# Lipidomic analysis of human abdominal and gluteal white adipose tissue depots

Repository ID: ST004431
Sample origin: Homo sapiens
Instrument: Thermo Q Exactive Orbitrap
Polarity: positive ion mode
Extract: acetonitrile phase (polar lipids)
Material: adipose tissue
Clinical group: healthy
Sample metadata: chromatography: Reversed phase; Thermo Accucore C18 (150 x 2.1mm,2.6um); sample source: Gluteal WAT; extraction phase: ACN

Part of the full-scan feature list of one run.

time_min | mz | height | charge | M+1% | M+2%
32.65 | 943.7987 | 9.7e4 | - | - | -
32.65 | 1034.7719 | 9.4e4 | - | - | -
32.65 | 301.1626 | 7.9e4 | - | - | -
32.65 | 439.1740 | 6.3e4 | - | - | -
32.65 | 257.1730 | 6.2e4 | - | - | -
32.70 | 708.8215 | 5.5e5 | - | - | -
32.70 | 272.9451 | 5.2e5 | - | - | -
32.70 | 776.8087 | 4.8e5 | - | - | -
32.70 | 844.7959 | 3.8e5 | - | - | -
32.70 | 912.7833 | 3.5e5 | - | - | -
32.70 | 340.9323 | 2.5e5 | - | - | -
32.70 | 399.1788 | 2.2e5 | - | - | -
32.70 | 980.7704 | 2.0e5 | - | - | -
32.70 | 612.8826 | 1.9e5 | - | - | -
32.70 | 1048.7584 | 1.9e5 | - | - | -
32.70 | 807.8228 | 1.8e5 | - | - | -
32.70 | 739.8354 | 1.8e5 | - | - | -
32.70 | 257.1476 | 1.7e5 | - | - | -
32.70 | 841.8166 | 1.6e5 | - | - | -
32.70 | 257.1366 | 1.6e5 | - | - | -
32.70 | 257.1630 | 1.2e5 | - | - | -
32.70 | 1116.7457 | 1.2e5 | - | - | -
32.70 | 255.2199 | 1.0e5 | - | - | -
32.70 | 384.8577 | 7.0e4 | - | - | -
32.74 | 476.9082 | 2.5e5 | - | - | -
32.74 | 544.8956 | 2.2e5 | - | - | -
32.74 | 748.8577 | 1.3e5 | - | - | -
32.74 | 258.1109 | 6.8e4 | - | - | -
32.74 | 952.8212 | 6.3e4 | - | - | -
32.79 | 408.9204 | 3.2e5 | - | - | -
32.79 | 680.8700 | 1.6e5 | - | - | -
32.79 | 816.8453 | 1.4e5 | - | - | -
32.79 | 292.1720 | 9.6e4 | - | - | -
32.79 | 252.1602 | 8.0e4 | - | - | -
32.79 | 252.1238 | 6.0e4 | - | - | -
32.79 | 310.1825 | 4.6e4 | - | - | -
32.83 | 578.8036 | 1.4e5 | - | - | -
32.83 | 254.1395 | 1.2e5 | - | - | -
32.83 | 646.7903 | 1.1e5 | - | - | -
32.83 | 686.8276 | 1.0e5 | - | - | -
32.83 | 714.7784 | 9.3e4 | - | - | -
32.83 | 754.8138 | 7.7e4 | - | - | -
32.83 | 782.7681 | 7.3e4 | - | - | -
32.83 | 822.8009 | 6.7e4 | - | - | -
32.83 | 850.7526 | 6.1e4 | - | - | -
32.83 | 890.7867 | 5.5e4 | - | - | -
32.83 | 638.4064 | 4.4e4 | - | - | -
32.83 | 832.8223 | 3.7e4 | - | - | -
32.83 | 466.8818 | 3.4e4 | - | - | -
32.83 | 521.8501 | 2.6e4 | - | - | -
32.88 | 442.8281 | 1.9e5 | - | - | -
32.88 | 510.8160 | 1.7e5 | - | - | -
32.88 | 414.8775 | 1.6e5 | 1 | 15 | 17
32.88 | 482.8652 | 1.4e5 | - | - | -
32.88 | 550.8528 | 1.3e5 | - | - | -
32.88 | 618.8401 | 9.7e4 | - | - | -
32.88 | 628.8603 | 8.0e4 | - | - | -
32.88 | 696.8474 | 7.0e4 | - | - | -
32.88 | 601.0508 | 4.2e4 | - | - | -
32.88 | 623.0633 | 3.7e4 | - | - | -
32.88 | 656.0168 | 3.6e4 | - | - | -
32.88 | 584.7605 | 3.6e4 | - | - | -
32.88 | 638.2058 | 3.5e4 | - | - | -
32.88 | 664.6214 | 3.3e4 | - | - | -
32.88 | 611.7897 | 3.3e4 | - | - | -
32.88 | 390.8142 | 3.2e4 | - | - | -
32.88 | 348.8863 | 3.0e4 | - | - | -
32.88 | 308.8484 | 3.0e4 | - | - | -
32.88 | 385.8740 | 2.7e4 | - | - | -
32.88 | 522.9011 | 2.7e4 | - | - | -
32.92 | 306.8526 | 3.1e5 | - | - | -
32.92 | 374.8402 | 1.9e5 | - | - | -
32.92 | 346.8895 | 1.6e5 | - | - | -
32.92 | 492.8858 | 1.5e5 | - | - | -
32.92 | 566.8300 | 1.1e5 | - | - | -
32.92 | 560.8728 | 1.0e5 | - | - | -
32.92 | 634.8194 | 8.8e4 | - | - | -
32.92 | 420.8346 | 7.6e4 | - | - | -
32.92 | 702.8048 | 6.7e4 | - | - | -
32.92 | 448.7848 | 6.5e4 | - | - | -
32.92 | 488.8219 | 6.4e4 | - | - | -
32.92 | 556.8096 | 6.1e4 | - | - | -
32.92 | 516.7727 | 5.2e4 | - | - | -
32.92 | 770.7934 | 4.8e4 | - | - | -
32.92 | 624.7962 | 4.7e4 | - | - | -
32.92 | 664.8234 | 4.5e4 | - | - | -
32.92 | 692.7840 | 4.3e4 | - | - | -
32.92 | 322.8266 | 4.3e4 | - | - | -
32.92 | 708.7614 | 3.9e4 | - | - | -
32.92 | 593.5457 | 3.8e4 | - | - | -
32.92 | 673.6274 | 3.4e4 | - | - | -
32.92 | 630.4017 | 3.4e4 | - | - | -
32.92 | 454.9136 | 3.3e4 | - | - | -
32.92 | 691.2378 | 3.2e4 | - | - | -
32.92 | 637.9064 | 3.2e4 | - | - | -
32.92 | 735.2637 | 2.9e4 | - | - | -
32.92 | 317.8866 | 2.8e4 | - | - | -
32.92 | 708.8487 | 2.7e4 | - | - | -
32.92 | 726.4593 | 2.6e4 | - | - | -
32.92 | 804.2544 | 2.4e4 | - | - | -
32.97 | 284.8707 | 2.5e5 | - | - | -
32.97 | 278.9017 | 1.6e5 | - | - | -
32.97 | 498.8424 | 1.5e5 | - | - | -
32.97 | 404.8206 | 1.0e5 | - | - | -
32.97 | 352.8460 | 9.9e4 | - | - | -
32.97 | 426.8026 | 7.9e4 | - | - | -
32.97 | 572.7868 | 6.9e4 | - | - | -
32.97 | 640.7742 | 5.3e4 | - | - | -
32.97 | 606.8669 | 4.9e4 | - | - | -
32.97 | 647.2119 | 4.4e4 | - | - | -
32.97 | 680.8108 | 4.1e4 | - | - | -
32.97 | 674.8544 | 3.9e4 | - | - | -
32.97 | 608.2210 | 3.9e4 | 3 | 90 | -
32.97 | 699.8421 | 3.9e4 | - | - | -
32.97 | 615.8934 | 3.5e4 | - | - | -
32.97 | 682.2322 | 3.5e4 | - | - | -
32.97 | 623.2310 | 3.5e4 | - | - | -
32.97 | 652.2473 | 3.4e4 | 2 | 125 | -
32.97 | 386.9263 | 3.3e4 | - | - | -
32.97 | 579.0373 | 3.3e4 | - | - | -
32.97 | 460.8704 | 3.3e4 | - | - | -
32.97 | 748.7978 | 3.2e4 | - | - | -
32.97 | 615.3914 | 2.8e4 | - | - | -
32.97 | 318.9394 | 2.7e4 | - | - | -
32.97 | 596.8437 | 2.6e4 | - | - | -
32.97 | 528.8572 | 2.6e4 | - | - | -
32.97 | 280.8990 | 2.5e4 | - | - | -
32.97 | 816.7860 | 2.5e4 | - | - | -
32.97 | 744.0696 | 2.2e4 | - | - | -
32.97 | 391.8305 | 2.2e4 | - | - | -
32.97 | 664.4207 | 2.0e4 | - | - | -
32.97 | 286.8666 | 1.8e4 | - | - | -
33.01 | 504.7992 | 8.3e4 | - | - | -
33.01 | 538.8792 | 6.1e4 | - | - | -
33.01 | 330.8638 | 5.4e4 | - | - | -
33.01 | 510.7556 | 3.9e4 | - | - | -
33.01 | 673.4272 | 3.7e4 | - | - | -
33.01 | 578.7431 | 3.4e4 | - | - | -
33.01 | 446.8288 | 3.2e4 | - | - | -
33.01 | 708.6479 | 3.1e4 | - | - | -
33.01 | 630.5686 | 2.7e4 | - | - | -
33.01 | 754.7543 | 2.3e4 | - | - | -
33.01 | 392.8829 | 2.1e4 | - | - | -
33.06 | 436.8113 | 1.0e5 | - | - | -
33.06 | 470.8919 | 9.0e4 | - | - | -
33.06 | 382.8383 | 8.5e4 | - | - | -
33.06 | 544.8362 | 6.6e4 | - | - | -
33.06 | 612.8233 | 4.9e4 | - | - | -
33.06 | 634.7577 | 3.6e4 | - | - | -
33.06 | 659.7523 | 3.4e4 | - | - | -
33.06 | 696.7886 | 3.2e4 | - | - | -
33.06 | 618.7800 | 3.0e4 | - | - | -
33.06 | 404.8080 | 2.9e4 | - | - | -
33.06 | 562.7169 | 2.8e4 | - | - | -
33.06 | 686.7672 | 2.5e4 | - | - | -
33.06 | 488.7735 | 2.5e4 | - | - | -
33.06 | 580.8014 | 2.5e4 | - | - | -
33.06 | 584.6992 | 2.2e4 | - | - | -
33.06 | 452.7854 | 2.1e4 | - | - | -
33.06 | 624.7364 | 2.1e4 | - | - | -
33.06 | 319.0562 | 1.8e4 | - | - | -
33.06 | 515.8334 | 1.7e4 | - | - | -
33.11 | 476.8487 | 8.8e4 | - | - | -
33.11 | 408.8609 | 7.2e4 | - | - | -
33.11 | 270.9719 | 4.8e4 | - | - | -
33.11 | 644.9090 | 3.1e4 | - | - | -
33.11 | 586.3758 | 3.0e4 | - | - | -
33.11 | 700.0431 | 3.0e4 | - | - | -
33.11 | 540.7353 | 3.0e4 | - | - | -
33.11 | 522.8398 | 2.5e4 | - | - | -
33.11 | 300.8448 | 2.4e4 | - | - | -
33.11 | 702.7445 | 2.2e4 | - | - | -
33.11 | 761.6804 | 2.1e4 | - | - | -
33.11 | 742.7807 | 2.0e4 | - | - | -
33.11 | 752.8746 | 2.0e4 | - | - | -
33.11 | 640.7156 | 1.7e4 | - | - | -
33.15 | 402.9037 | 1.1e5 | 1 | 19 | -
33.15 | 482.8056 | 5.2e4 | - | - | -
33.15 | 566.7701 | 5.1e4 | - | - | -
33.15 | 414.8178 | 4.0e4 | - | - | -
33.15 | 384.7972 | 2.7e4 | - | - | -
33.15 | 674.7909 | 2.6e4 | - | - | -
33.15 | 717.2524 | 2.5e4 | - | - | -
33.15 | 420.9014 | 2.4e4 | - | - | -
33.15 | 300.8355 | 2.0e4 | - | - | -
33.15 | 370.8187 | 1.8e4 | - | - | -
33.20 | 498.7823 | 5.4e4 | - | - | -
33.20 | 400.9300 | 3.4e4 | - | - | -
33.20 | 600.8504 | 3.0e4 | - | - | -
33.20 | 612.7591 | 2.6e4 | - | - | -
33.20 | 637.4047 | 2.5e4 | - | - | -
33.20 | 360.8935 | 2.4e4 | - | - | -
33.20 | 530.8890 | 2.4e4 | - | - | -
33.20 | 322.9345 | 2.3e4 | - | - | -
33.20 | 340.8733 | 2.1e4 | - | - | -
33.20 | 735.4646 | 2.1e4 | - | - | -
33.20 | 680.7494 | 2.1e4 | - | - | -
33.20 | 674.4305 | 1.9e4 | - | - | -
33.20 | 278.8626 | 1.6e4 | - | - | -
33.20 | 305.1589 | 1.6e4 | - | - | -
